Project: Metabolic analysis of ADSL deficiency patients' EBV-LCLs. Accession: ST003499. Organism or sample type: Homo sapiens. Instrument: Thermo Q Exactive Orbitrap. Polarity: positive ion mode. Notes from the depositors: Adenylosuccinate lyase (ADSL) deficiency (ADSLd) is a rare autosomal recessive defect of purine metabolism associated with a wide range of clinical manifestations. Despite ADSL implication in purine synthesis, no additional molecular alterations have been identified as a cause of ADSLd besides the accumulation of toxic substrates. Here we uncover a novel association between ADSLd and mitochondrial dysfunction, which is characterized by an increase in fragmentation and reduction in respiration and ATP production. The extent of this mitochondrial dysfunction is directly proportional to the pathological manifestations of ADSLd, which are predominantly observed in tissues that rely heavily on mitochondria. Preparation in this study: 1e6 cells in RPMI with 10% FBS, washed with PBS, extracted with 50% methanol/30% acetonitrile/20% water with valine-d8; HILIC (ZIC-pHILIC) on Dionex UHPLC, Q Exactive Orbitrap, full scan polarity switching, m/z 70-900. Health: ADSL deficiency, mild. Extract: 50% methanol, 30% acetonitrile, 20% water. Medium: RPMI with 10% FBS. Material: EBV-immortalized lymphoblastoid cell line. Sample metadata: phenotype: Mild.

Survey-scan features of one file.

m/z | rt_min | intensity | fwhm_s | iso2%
236.081 | 10.88 | 1.4e5 | 13 | -
206.102 | 10.88 | 1.1e5 | 14 | -
168.123 | 10.88 | 1.1e5 | 11 | -
235.154 | 10.88 | 9.4e4 | 14 | -
183.102 | 10.88 | 8.7e4 | 13 | -
260.027 | 10.88 | 8.5e4 | 5 | -
342.203 | 10.88 | 8.4e4 | 9 | -
254.139 | 10.88 | 8.3e4 | 9 | -
306.181 | 10.88 | 8.0e4 | 25 | -
526.431 | 10.88 | 7.8e4 | 15 | -
157.170 | 10.90 | 8.3e5 | 218 | -
275.103 | 10.90 | 5.0e5 | 14 | -
261.121 | 10.90 | 3.1e5 | 13 | -
214.006 | 10.90 | 2.9e5 | 9 | -
332.185 | 10.90 | 2.2e5 | 24 | -
174.112 | 10.90 | 1.3e5 | 14 | -
637.134 | 10.90 | 1.3e5 | 13 | -
253.999 | 10.90 | 1.3e5 | 5 | -
203.103 | 10.90 | 1.2e5 | 11 | -
141.066 | 10.90 | 1.2e5 | 15 | -
167.107 | 10.90 | 1.2e5 | 16 | -
236.149 | 10.90 | 1.1e5 | 13 | -
170.118 | 10.90 | 1.1e5 | 14 | -
111.044 | 10.90 | 1.0e5 | 18 | -
161.092 | 10.90 | 1.0e5 | 9 | -
256.175 | 10.90 | 1.0e5 | 21 | -
249.108 | 10.90 | 9.5e4 | 5 | -
134.081 | 10.90 | 9.2e4 | 14 | -
154.086 | 10.90 | 8.9e4 | 18 | -
236.073 | 10.92 | 6.9e5 | 15 | -
128.954 | 10.92 | 4.9e5 | 10 | -
98.984 | 10.92 | 2.8e5 | 8 | -
204.087 | 10.92 | 2.1e5 | 23 | -
350.327 | 10.92 | 1.5e5 | 11 | -
156.138 | 10.92 | 1.4e5 | 14 | -
114.055 | 10.92 | 1.4e5 | 15 | -
229.118 | 10.92 | 1.1e5 | 11 | -
215.103 | 10.92 | 1.1e5 | 25 | -
158.096 | 10.92 | 1.1e5 | 15 | -
188.128 | 10.92 | 1.1e5 | 11 | -
177.055 | 10.92 | 1.0e5 | 13 | -
226.068 | 10.92 | 1.0e5 | 10 | -
172.110 | 10.92 | 9.8e4 | 8 | -
200.128 | 10.92 | 9.6e4 | 11 | -
153.066 | 10.92 | 9.2e4 | 9 | -
280.164 | 10.92 | 9.2e4 | 14 | -
180.102 | 10.92 | 9.1e4 | 10 | -
298.097 | 10.92 | 8.9e4 | 11 | -
250.988 | 10.92 | 8.7e4 | 9 | -
122.081 | 10.94 | 8.4e5 | 39 | -
195.032 | 10.94 | 2.4e5 | 7 | -
145.134 | 10.94 | 2.1e5 | 23 | -
172.097 | 10.94 | 2.0e5 | 14 | -
656.252 | 10.94 | 1.7e5 | 9 | -
476.306 | 10.94 | 1.4e5 | 33 | -
205.118 | 10.94 | 1.3e5 | 10 | -
339.621 | 10.94 | 1.3e5 | 6 | -
180.159 | 10.94 | 1.3e5 | 40 | -
208.108 | 10.94 | 1.2e5 | 11 | -
427.153 | 10.94 | 1.2e5 | 11 | -
170.129 | 10.94 | 1.1e5 | 18 | -
290.161 | 10.94 | 1.1e5 | 10 | -
169.134 | 10.94 | 1.0e5 | 10 | -
182.081 | 10.94 | 1.0e5 | 8 | -
186.113 | 10.94 | 9.1e4 | 14 | -
131.082 | 10.94 | 9.0e4 | 15 | -
286.201 | 10.94 | 8.9e4 | 10 | -
247.129 | 10.94 | 8.9e4 | 11 | -
206.140 | 10.94 | 8.5e4 | 20 | -
216.067 | 10.96 | 6.0e5 | 13 | -
111.055 | 10.96 | 2.4e5 | 20 | -
146.081 | 10.96 | 2.0e5 | 18 | -
405.199 | 10.96 | 2.0e5 | 10 | -
126.074 | 10.96 | 1.5e5 | 45 | -
174.087 | 10.96 | 1.4e5 | 10 | -
87.092 | 10.96 | 1.2e5 | 7 | -
144.102 | 10.96 | 1.2e5 | 18 | -
137.984 | 10.96 | 1.2e5 | 16 | -
151.032 | 10.96 | 1.2e5 | 10 | -
103.087 | 10.96 | 1.1e5 | 29 | -
205.108 | 10.96 | 1.1e5 | 15 | -
236.113 | 10.96 | 1.0e5 | 13 | -
432.068 | 10.96 | 9.8e4 | 13 | -
157.029 | 10.96 | 9.6e4 | 10 | -
109.076 | 10.96 | 9.3e4 | 14 | -
169.097 | 10.96 | 9.2e4 | 9 | -
461.139 | 10.96 | 9.1e4 | 9 | -
199.990 | 10.98 | 2.3e5 | 5 | -
202.107 | 10.98 | 2.0e5 | 29 | -
162.112 | 10.98 | 1.4e5 | 15 | -
152.071 | 10.98 | 1.2e5 | 14 | -
232.040 | 10.98 | 1.0e5 | 10 | -
208.127 | 10.98 | 1.0e5 | 14 | -
333.177 | 10.98 | 9.3e4 | 8 | -
430.071 | 10.98 | 9.2e4 | 13 | -
273.167 | 10.98 | 9.2e4 | 18 | -
295.166 | 10.98 | 8.2e4 | 13 | -
333.028 | 11.00 | 4.2e5 | 6 | -
355.010 | 11.00 | 2.6e5 | 6 | -
100.112 | 11.00 | 2.6e5 | 29 | -
198.085 | 11.00 | 2.4e5 | 5 | -
210.170 | 11.00 | 1.5e5 | 14 | -
424.363 | 11.00 | 1.4e5 | 15 | -
219.097 | 11.00 | 1.3e5 | 10 | -
115.075 | 11.00 | 1.1e5 | 5 | -
160.097 | 11.02 | 4.1e5 | 49 | -
144.066 | 11.02 | 1.8e5 | 20 | -
316.162 | 11.02 | 1.5e5 | 16 | -
610.183 | 11.02 | 1.4e5 | 19 | -
159.076 | 11.05 | 9.6e5 | 10 | -
98.984 | 11.05 | 9.5e5 | 6 | -
120.102 | 11.05 | 9.3e5 | 5 | -
361.075 | 11.05 | 7.9e5 | 8 | -
88.039 | 11.05 | 7.8e5 | 11 | -
162.076 | 11.05 | 5.5e5 | 10 | -
116.034 | 11.05 | 4.0e5 | 8 | -
102.091 | 11.05 | 2.9e5 | 14 | -
152.047 | 11.05 | 2.7e5 | 20 | -
399.074 | 11.05 | 2.5e5 | 10 | -
74.024 | 11.05 | 2.2e5 | 10 | -
332.005 | 11.05 | 1.6e5 | 19 | -
183.868 | 11.07 | 3.2e5 | 20 | -
157.061 | 11.07 | 2.7e5 | 10 | -
473.138 | 11.09 | 6.2e5 | 14 | -
377.150 | 11.09 | 5.2e5 | 9 | -
270.148 | 11.09 | 5.0e5 | 14 | -
190.127 | 11.09 | 4.0e5 | 55 | -
234.019 | 11.09 | 2.9e5 | 6 | -
638.193 | 11.11 | 5.3e5 | 10 | -
242.126 | 11.11 | 2.7e5 | 6 | -
361.090 | 11.11 | 1.8e5 | 17 | -
491.157 | 11.11 | 1.6e5 | 15 | -
297.588 | 11.13 | 8.6e5 | 11 | -
166.026 | 11.13 | 8.3e5 | 15 | -
140.011 | 11.13 | 6.3e5 | 12 | -
86.096 | 11.13 | 5.2e5 | 6 | -
308.579 | 11.13 | 4.9e5 | 9 | -
592.160 | 11.13 | 3.7e5 | 5 | -
386.088 | 11.13 | 1.4e5 | 9 | -
263.049 | 11.15 | 8.7e5 | 17 | -
428.109 | 11.15 | 5.0e5 | 12 | -
183.468 | 11.15 | 3.3e5 | 11 | -
86.095 | 11.15 | 2.9e5 | 5 | -
428.179 | 11.15 | 1.8e5 | 12 | -
71.072 | 11.15 | 1.8e5 | 14 | -
354.179 | 11.15 | 1.7e5 | 12 | -
606.248 | 11.15 | 1.6e5 | 15 | -
403.132 | 11.17 | 3.3e5 | 9 | -
336.577 | 11.17 | 1.7e5 | 10 | -
265.080 | 11.17 | 1.4e5 | 10 | -
91.979 | 11.17 | 1.3e5 | 15 | -
572.187 | 11.19 | 8.2e5 | 7 | -
531.136 | 11.19 | 3.6e5 | 16 | -
184.040 | 11.21 | 9.3e5 | 17 | -
222.029 | 11.21 | 9.1e5 | 19 | -
449.088 | 11.21 | 8.0e5 | 10 | -
184.116 | 11.21 | 5.6e5 | 10 | -
264.055 | 11.21 | 5.4e5 | 16 | -
281.057 | 11.21 | 3.4e5 | 6 | -
405.095 | 11.21 | 1.7e5 | 6 | -
208.060 | 11.21 | 1.4e5 | 10 | -
184.033 | 11.23 | 6.7e5 | 11 | -
411.103 | 11.23 | 4.1e5 | 9 | -
340.028 | 11.23 | 3.3e5 | 10 | -
86.095 | 11.23 | 2.9e5 | 15 | -
191.111 | 11.23 | 2.8e5 | 67 | -
433.117 | 11.23 | 2.8e5 | 9 | -
190.098 | 11.23 | 2.3e5 | 125 | -
332.562 | 11.23 | 1.3e5 | 21 | -
184.107 | 11.25 | 8.5e5 | 9 | -
495.120 | 11.25 | 6.4e5 | 10 | -
212.084 | 11.25 | 4.5e5 | 10 | -
399.132 | 11.25 | 2.9e5 | 14 | -
228.037 | 11.27 | 8.4e5 | 19 | -
656.253 | 11.27 | 6.5e5 | 10 | -
311.599 | 11.27 | 4.5e5 | 7 | -
268.030 | 11.27 | 4.2e5 | 14 | -
105.074 | 11.27 | 4.0e5 | 51 | -
97.040 | 11.27 | 3.4e5 | 53 | -
325.610 | 11.27 | 2.9e5 | 9 | -
120.066 | 11.27 | 2.2e5 | 4 | -
154.045 | 11.27 | 1.2e5 | 6 | -
548.171 | 11.29 | 2.2e5 | 6 | -
334.001 | 11.29 | 2.1e5 | 19 | -
423.183 | 11.29 | 1.8e5 | 15 | -
431.154 | 11.29 | 1.8e5 | 4 | -
424.363 | 11.29 | 1.8e5 | 29 | -
184.008 | 11.32 | 3.4e5 | 8 | -
167.101 | 11.32 | 3.0e5 | 110 | -
427.154 | 11.32 | 2.6e5 | 13 | -
383.217 | 11.32 | 2.3e5 | 6 | -
134.081 | 11.32 | 1.9e5 | 11 | -
123.092 | 11.32 | 9.4e4 | 66 | -
576.193 | 11.34 | 4.4e5 | 9 | -
233.915 | 11.34 | 3.4e5 | 78 | -
344.228 | 11.34 | 2.9e5 | 438 | -
336.140 | 11.34 | 2.7e5 | 8 | -
461.139 | 11.34 | 2.2e5 | 13 | -
196.080 | 11.34 | 2.2e5 | 58 | -
252.049 | 11.34 | 1.9e5 | 39 | -
